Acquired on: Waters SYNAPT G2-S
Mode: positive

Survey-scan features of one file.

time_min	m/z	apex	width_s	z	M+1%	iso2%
9.59	203.103	2.5e2	10	-	-	-
9.59	97.984	2.2e2	46	-	-	-
9.59	163.033	1.7e2	23	-	-	-
9.59	147.074	1.2e2	15	-	-	-
9.61	261.144	3.1e2	15	-	-	-
9.61	284.295	2.9e2	4	-	-	-
9.61	207.135	2.9e2	10	-	-	-
9.61	318.153	2.2e2	9	-	-	-
9.61	135.110	2.2e2	8	-	-	-
9.63	194.112	4.5e2	6	-	-	-
9.63	284.236	3.2e2	48	-	-	-
9.63	233.114	3.2e2	19	-	-	-
9.63	240.655	3.0e2	11	-	-	-
9.63	416.341	2.4e2	9	-	-	-
9.63	156.884	2.1e2	59	-	-	-
9.63	143.975	1.7e2	10	-	-	-
9.63	243.884	1.7e2	8	-	-	-
9.67	414.328	2.7e2	12	-	-	-
9.67	234.218	2.4e2	17	-	-	-
9.67	371.212	2.1e2	11	-	-	-
9.69	269.098	3.9e2	25	-	-	-
9.69	275.089	3.7e2	3	-	-	-
9.69	127.973	3.3e2	8	-	-	-
9.69	149.053	3.0e2	4	-	-	-
9.69	101.957	2.0e2	17	-	-	-
9.69	151.916	1.8e2	12	-	-	-
9.69	313.907	1.5e2	7	-	-	-
9.70	228.193	4.2e2	10	-	-	-
9.70	483.165	3.2e2	20	-	-	-
9.70	158.091	2.8e2	58	-	-	-
9.70	189.086	2.7e2	19	-	-	-
9.70	92.959	2.5e2	93	-	-	-
9.70	351.258	2.4e2	15	-	-	-
9.70	461.180	1.9e2	5	-	-	-
9.70	109.094	1.5e2	8	-	-	-
9.72	194.114	4.6e2	20	-	-	-
9.72	266.150	3.5e2	7	-	-	-
9.72	491.295	2.9e2	6	-	-	-
9.72	263.162	2.5e2	40	-	-	-
9.72	268.186	1.9e2	8	-	-	-
9.72	97.954	1.8e2	24	-	-	-
9.72	255.119	1.7e2	16	-	-	-
9.72	211.167	1.6e2	4	-	-	-
9.72	147.109	1.4e2	10	-	-	-
9.73	195.907	4.0e2	13	-	-	-
9.73	211.128	4.0e2	4	-	-	-
9.73	339.180	3.5e2	4	-	-	-
9.73	117.952	2.1e2	25	-	-	-
9.73	209.924	1.3e2	6	-	-	-
9.73	101.942	1.3e2	8	-	-	-
9.73	115.048	1.3e2	12	-	-	-
9.75	179.102	2.5e2	4	-	-	-
9.75	271.151	2.5e2	29	-	-	-
9.75	95.079	2.1e2	32	-	-	-
9.75	307.188	1.7e2	14	-	-	-
9.75	111.085	1.4e2	9	-	-	-
9.75	145.060	1.3e2	5	-	-	-
9.76	432.340	3.5e2	7	-	-	-
9.76	257.135	3.1e2	23	-	-	-
9.76	235.166	2.7e2	20	-	-	-
9.76	112.960	1.9e2	16	-	-	-
9.76	93.063	1.6e2	13	-	-	-
9.76	181.152	1.6e2	4	-	-	-
9.78	165.984	2.2e2	18	-	-	-
9.78	171.095	2.1e2	19	-	-	-
9.78	179.140	1.5e2	12	-	-	-
9.78	305.174	1.3e2	17	-	-	-
9.79	281.097	3.0e2	13	-	-	-
9.79	253.140	2.3e2	11	-	-	-
9.79	199.145	2.2e2	21	-	-	-
9.79	118.080	1.7e2	19	-	-	-
9.79	135.986	1.6e2	10	-	-	-
9.79	441.136	1.6e2	4	-	-	-
9.81	317.050	3.2e2	6	-	-	-
9.81	193.158	3.1e2	14	-	-	-
9.81	267.155	2.3e2	20	-	-	-
9.81	138.983	2.0e2	6	-	-	-
9.81	263.158	1.8e2	24	-	-	-
9.81	277.179	1.3e2	7	-	-	-
9.81	177.158	1.3e2	14	-	-	-
9.81	142.970	1.2e2	11	-	-	-
9.81	139.105	1.1e2	11	-	-	-
9.84	265.139	2.0e2	21	-	-	-
9.84	163.104	2.0e2	16	-	-	-
9.84	138.094	1.2e2	11	-	-	-
9.90	133.058	4.3e2	52	-	-	-
9.90	197.124	3.7e2	31	-	-	-
9.90	312.326	3.2e2	19	-	-	-
9.90	302.079	2.7e2	29	-	-	-
9.90	367.265	2.5e2	13	-	-	-
9.90	227.123	2.5e2	12	-	-	-
9.90	261.143	2.1e2	21	-	-	-
9.92	209.112	4.0e2	13	-	-	-
9.92	343.173	2.7e2	11	-	-	-
9.92	221.186	2.5e2	14	-	-	-
9.92	223.127	2.3e2	12	-	-	-
9.92	293.108	1.8e2	47	-	-	-
9.92	196.882	1.3e2	12	-	-	-
9.94	219.053	2.2e2	30	-	-	-
9.94	207.170	2.2e2	22	-	-	-
9.94	249.144	2.1e2	27	-	-	-
9.97	170.090	3.2e2	14	-	-	-
9.97	100.503	2.4e2	14	-	-	-
9.97	225.908	2.3e2	9	-	-	-
9.97	91.047	2.2e2	26	-	-	-
9.97	159.111	2.2e2	29	-	-	-
9.97	315.214	1.9e2	11	-	-	-
9.97	116.970	1.8e2	6	-	-	-
10.00	277.140	4.3e2	4	-	-	-
10.00	199.176	2.7e2	41	-	-	-
10.00	207.133	2.4e2	24	-	-	-
10.00	171.114	2.2e2	15	-	-	-
10.02	284.294	3.5e2	31	-	-	-
10.02	140.990	3.3e2	29	-	-	-
10.02	361.180	2.8e2	8	-	-	-
10.02	309.187	2.7e2	15	-	-	-
10.02	345.206	2.5e2	16	-	-	-
10.02	245.877	2.0e2	30	-	-	-
10.02	183.093	2.0e2	15	-	-	-
10.02	163.107	2.0e2	9	-	-	-
10.02	213.159	1.4e2	13	-	-	-
10.04	291.154	4.4e2	9	-	-	-
10.04	163.143	3.2e2	48	-	-	-
10.04	125.958	2.9e2	20	-	-	-
10.04	341.196	2.9e2	11	-	-	-
10.04	480.319	2.9e2	16	-	-	-
10.04	149.053	2.5e2	14	-	-	-
10.04	358.175	2.2e2	28	-	-	-
10.04	140.063	2.0e2	18	-	-	-
10.04	338.343	1.9e2	25	-	-	-
10.04	371.211	1.2e2	18	-	-	-
10.09	97.956	3.5e2	16	-	-	-
10.09	287.162	3.0e2	7	-	-	-
10.09	181.103	2.8e2	26	-	-	-
10.09	264.081	2.7e2	18	-	-	-
10.09	429.247	1.9e2	20	-	-	-
10.09	149.090	1.8e2	23	-	-	-
10.16	173.127	3.0e2	23	-	-	-
10.16	135.074	2.7e2	24	-	-	-
10.16	193.153	2.6e2	34	-	-	-
10.16	259.128	2.0e2	14	-	-	-
10.16	297.168	1.9e2	19	-	-	-
10.16	455.236	1.3e2	12	-	-	-
10.19	213.143	3.7e2	15	-	-	-
10.19	279.156	2.8e2	24	-	-	-
10.19	114.085	2.7e2	20	-	-	-
10.19	174.123	2.5e2	12	-	-	-
10.19	275.162	2.0e2	18	-	-	-
10.19	309.167	1.9e2	6	-	-	-
10.22	218.151	3.5e2	12	-	-	-
10.22	237.143	3.3e2	40	-	-	-
10.22	93.063	2.0e2	11	-	-	-
10.22	195.026	1.2e2	6	-	-	-
10.23	311.147	3.8e2	7	-	-	-
10.23	271.262	3.3e2	17	-	-	-
10.23	323.184	3.2e2	7	-	-	-
10.23	251.163	3.1e2	14	-	-	-
10.23	127.972	2.6e2	25	-	-	-
10.23	232.887	1.9e2	11	-	-	-
10.23	155.124	1.5e2	17	-	-	-
10.23	177.160	1.4e2	10	-	-	-
10.25	341.123	3.6e2	8	-	-	-
10.25	172.128	3.1e2	8	-	-	-
10.25	279.231	2.5e2	21	-	-	-
10.25	230.140	1.8e2	23	-	-	-
10.25	311.166	1.6e2	25	-	-	-
10.26	265.177	4.0e2	15	-	-	-
10.26	191.937	3.1e2	7	-	-	-
10.26	124.949	2.4e2	13	-	-	-
10.26	179.137	2.1e2	15	-	-	-
10.26	185.112	2.0e2	24	-	-	-
10.26	151.107	2.0e2	17	-	-	-
10.26	293.175	1.9e2	17	-	-	-
10.26	142.961	1.9e2	9	-	-	-
10.26	113.053	1.8e2	21	-	-	-
10.26	367.265	1.7e2	11	-	-	-
10.30	163.069	3.7e2	18	-	-	-
10.30	449.158	3.3e2	14	-	-	-
10.30	214.914	3.1e2	17	-	-	-
10.30	225.908	2.7e2	12	-	-	-
10.30	307.188	2.2e2	17	-	-	-
10.30	205.117	1.8e2	13	-	-	-
10.30	138.097	1.2e2	10	-	-	-
10.32	243.081	4.4e2	11	-	-	-
10.32	137.958	3.7e2	64	-	-	-
10.32	230.242	2.7e2	8	-	-	-
10.32	156.037	2.3e2	24	-	-	-
10.32	109.057	1.6e2	12	-	-	-
10.32	138.984	1.5e2	11	-	-	-
10.34	447.137	3.2e2	13	-	-	-
10.34	156.885	2.5e2	9	-	-	-
10.34	115.973	1.9e2	11	-	-	-
10.37	171.144	4.2e2	24	-	-	-
10.37	192.143	3.9e2	13	-	-	-
10.37	102.947	3.8e2	30	-	-	-
10.37	398.168	1.8e2	8	-	-	-
10.38	193.156	3.2e2	24	-	-	-
10.38	309.203	2.4e2	7	-	-	-
10.38	157.096	1.7e2	29	-	-	-
10.38	163.104	1.7e2	12	-	-	-
